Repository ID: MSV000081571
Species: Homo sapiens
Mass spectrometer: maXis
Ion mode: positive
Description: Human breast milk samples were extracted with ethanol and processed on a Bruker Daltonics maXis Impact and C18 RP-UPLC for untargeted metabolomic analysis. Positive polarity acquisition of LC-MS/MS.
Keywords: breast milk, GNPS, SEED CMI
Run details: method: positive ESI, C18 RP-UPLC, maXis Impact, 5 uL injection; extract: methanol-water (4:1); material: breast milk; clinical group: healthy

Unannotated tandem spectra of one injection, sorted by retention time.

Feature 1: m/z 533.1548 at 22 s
362.0972	999
272.0640	457
353.0911	388
191.0391	344
200.0441	289
263.0603	272
281.0710	261
321.0505	208
344.0853	142
182.0333	137
261.0287	107
279.0399	95
381.0717	85
363.1010	73
242.0570	60
363.0586	45
219.0169	40
251.0542	35

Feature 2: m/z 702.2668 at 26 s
362.0966	999
163.0603	502
325.1125	213
353.0922	207
365.1049	165
145.0501	138
272.0640	129
281.0700	104
263.0600	61
127.0406	56
363.0985	51
343.1213	47
344.0877	32
164.0627	32
321.0530	25
435.1258	25
326.1144	24
85.0301	23

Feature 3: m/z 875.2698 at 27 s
362.0964	999
533.1553	125
363.0999	70
533.6581	42
353.0923	34
534.1583	25
364.0933	23

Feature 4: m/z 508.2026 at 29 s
120.0809	999
166.0858	692
365.1064	117
121.0842	78
167.0874	78
149.0605	73
131.0488	49
163.0586	44
362.0971	32
273.0745	25
204.0888	22

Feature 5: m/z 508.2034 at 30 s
120.0809	999
166.0862	642
365.1065	104
167.0902	68
121.0841	65
131.0511	53
149.0597	52
204.0836	37
163.0583	30
85.0286	29
103.0551	28

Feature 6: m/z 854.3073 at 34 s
511.1647	999
204.0875	449
366.1400	183
365.1066	136
512.1704	135
138.0549	120
168.0664	94
186.0779	61
513.1832	54
366.1055	33
349.0819	25
362.0932	25
353.0970	24
437.1174	24
220.1172	21

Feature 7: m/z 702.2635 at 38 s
362.0978	999
163.0610	618
365.1052	350
357.2111	299
145.0491	206
325.1162	204
353.0909	183
363.0969	175
354.0965	80
129.1009	74
343.1228	73
204.0866	72
263.0594	65
358.2158	60
91.0390	56
127.0389	50
242.0519	49
511.1812	43

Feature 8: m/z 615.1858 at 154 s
337.1046	999
338.1054	269
301.0704	137
519.5316	38
462.9860	37
204.0368	35
371.0641	34
321.0724	32
308.0209	30
469.0018	30
518.7173	30
375.0579	27
523.4355	26
298.0139	25
302.0857	25
527.5505	25
392.9925	25
528.9290	24

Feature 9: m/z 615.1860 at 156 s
337.1025	999
338.1074	163
323.0506	133
301.0817	91
398.9661	86
302.0732	76
130.9961	65
339.1098	61
317.1255	60
459.9380	60
369.7321	58
428.7265	58
258.9643	57
124.0843	56
485.9239	56
269.9982	55
474.0933	55
411.0129	55

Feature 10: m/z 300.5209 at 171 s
197.1022	999
214.1286	220
145.0519	198
95.0616	181
138.0679	175
198.1111	152
260.1933	146
115.0872	145
285.2041	128
140.0851	123
197.1324	121
130.0861	119
216.1237	115
215.1324	108
226.1537	107
202.1080	87
275.0660	86
99.0932	83

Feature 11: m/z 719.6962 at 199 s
183.1500	999
102.0571	350
211.1422	326
692.7248	290
227.1078	264
129.1051	239
576.2549	223
199.1092	203
175.1208	202
113.0703	171
575.9329	167
715.3916	166
185.0920	164
649.7037	164
115.0901	157
157.1054	153
173.1252	152
234.1772	145

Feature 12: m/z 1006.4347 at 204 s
1006.4267	999
231.0988	799
213.0874	774
326.1706	607
344.1827	549
540.2656	497
473.2292	481
308.1587	385
243.1331	384
310.1769	373
740.3755	309
439.2244	304
560.2586	295
542.2424	280
948.9415	280
673.3385	259
327.1717	253
524.2352	238

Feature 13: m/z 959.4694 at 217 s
286.1758	999
183.1485	283
211.1457	209
287.1803	100
858.9083	89
189.1224	70
858.3892	62
212.1462	49
184.1496	46
171.1108	46
385.2373	40
143.1179	37
808.0380	34
825.8785	32
859.1398	32
764.9866	31
830.1402	26
887.6778	25

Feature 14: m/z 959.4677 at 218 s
286.1758	999
211.1443	278
183.1481	169
189.1250	131
171.1127	70
385.2383	68
666.9647	63
287.1754	61
826.3627	54
912.1947	51
190.1264	47
636.3005	40
788.3665	38
184.1543	38
197.1283	37
592.2810	37
365.1399	35
858.3859	34

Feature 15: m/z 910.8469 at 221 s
286.1772	999
183.1482	480
211.1448	377
233.1670	260
287.1756	177
261.1568	160
234.1656	144
831.0038	68
120.0804	64
781.8493	64
332.2008	63
201.0895	53
369.2157	51
590.3018	50
189.1231	49
262.1635	49
428.2249	46
841.6516	44

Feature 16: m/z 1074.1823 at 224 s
286.1760	999
211.1436	193
189.1266	111
287.1811	109
183.1491	105
978.7780	88
940.0928	87
869.3967	78
845.7350	65
897.3920	65
940.4437	58
617.2776	55
967.1414	50
284.1658	49
385.2476	49
964.6229	49
964.3363	48
499.7234	48

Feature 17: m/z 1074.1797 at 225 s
286.1766	999
183.1488	201
211.1421	197
287.1761	126
233.0745	106
184.1540	95
133.0598	91
386.2426	67
813.3527	65
162.0212	63
288.1752	63
385.2599	63
556.8509	63
401.2346	60
579.7946	60
751.3131	58
940.1104	58
964.1964	57

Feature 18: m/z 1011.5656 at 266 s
226.1191	999
268.1654	797
883.5002	576
566.3303	497
205.0959	463
340.1631	436
770.4238	420
572.3255	388
367.2342	347
410.2369	297
211.1424	289
889.5533	265
830.4828	265
169.0966	247
169.1329	208
691.4107	199
884.5082	192
299.2078	183

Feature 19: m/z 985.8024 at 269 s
522.7919	999
763.4113	928
197.1293	866
325.1847	805
426.2369	771
396.2212	755
509.3113	733
169.1350	713
456.2741	625
280.1685	556
298.1745	542
183.1500	468
735.4048	459
448.2260	444
143.1196	438
729.3978	437
834.4382	392
764.4142	386

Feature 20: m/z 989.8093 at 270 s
197.1293	999
169.1325	908
325.1874	767
230.1141	631
426.2360	598
729.4002	562
280.1651	557
448.2311	537
862.4817	499
298.1766	493
721.4619	474
509.3115	434
572.3303	434
211.1432	432
622.3880	427
603.8478	421
615.3651	415
282.1782	408

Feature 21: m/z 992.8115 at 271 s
169.1333	999
197.1275	980
448.2356	796
862.4759	796
280.1644	736
572.3293	725
729.3960	626
325.1862	618
721.4619	587
298.1801	586
396.2214	534
691.3570	522
509.3059	520
211.1422	481
205.1196	476
426.2321	461
183.1491	438
939.5409	412

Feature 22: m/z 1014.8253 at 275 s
325.1862	999
396.2238	871
169.1339	849
509.3076	762
197.1290	639
572.3272	620
426.2357	545
205.1179	540
211.1478	504
448.2266	492
862.4797	479
136.0750	421
143.1168	417
298.1762	407
729.4037	403
326.1892	400
183.1477	351
252.1088	328

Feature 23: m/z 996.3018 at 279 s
226.1189	999
211.1434	613
183.1500	492
473.2415	430
410.2425	429
268.1663	419
340.1626	410
578.3007	402
198.1247	329
245.1289	321
367.2345	304
453.2473	300
217.1345	285
925.4861	267
480.3169	254
318.1456	235
344.1982	228
437.2158	218

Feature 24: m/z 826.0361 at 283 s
226.1187	999
183.1496	389
211.1429	338
198.1236	323
268.1663	275
410.2373	243
340.1653	242
136.0751	240
115.0855	236
683.8715	229
443.2922	228
453.2460	219
120.0808	202
367.2339	184
233.1271	183
282.1821	174
227.1055	169
684.3764	168

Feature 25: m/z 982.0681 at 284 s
226.1181	999
183.1486	544
410.2400	490
211.1446	399
473.2366	296
268.1643	288
367.2332	287
245.1268	259
136.0768	254
776.4690	242
453.2417	234
318.1472	231
340.1647	231
973.4982	222
217.1330	220
282.1794	207
233.1285	197
973.9923	186

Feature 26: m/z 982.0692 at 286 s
226.1191	999
183.1482	906
211.1431	594
340.1633	559
268.1644	390
473.2335	360
136.0773	336
245.1280	335
410.2404	329
973.9991	293
367.2343	262
217.1343	261
480.3216	252
677.3859	246
453.2450	244
578.2941	225
198.1263	224
437.2226	224

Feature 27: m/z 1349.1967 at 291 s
226.1157	999
169.0979	354
211.1404	329
244.1650	319
268.1654	304
566.3300	261
1167.6105	256
318.1486	249
453.2490	221
367.2306	211
683.3704	192
340.1652	191
1168.6211	190
584.2997	187
636.3134	182
620.3450	171
1164.2391	161
324.2263	158

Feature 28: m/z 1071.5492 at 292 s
226.1184	999
584.3089	501
244.1648	402
584.8067	389
211.1438	365
473.2397	358
183.1498	353
942.5000	349
465.2154	339
245.1292	334
217.1334	312
943.5020	285
453.2491	271
344.1981	238
198.1237	236
340.1646	232
890.0862	221
233.1284	220

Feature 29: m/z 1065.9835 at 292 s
226.1189	999
473.2347	390
211.1451	388
410.2387	380
340.1623	368
584.3079	347
183.1481	312
268.1678	308
584.8051	271
367.2368	263
245.1318	255
578.2968	240
324.2266	233
344.1969	231
453.2433	213
318.1448	211
942.4876	208
198.1223	207

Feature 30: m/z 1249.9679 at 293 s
226.1180	999
244.1635	578
183.1493	528
965.4416	473
1073.1884	450
318.1429	404
211.1441	400
453.2445	394
169.0974	341
436.2539	311
268.1643	310
487.2880	267
584.3064	266
245.1245	259
473.2328	256
965.1038	251
460.2158	249
890.4047	246
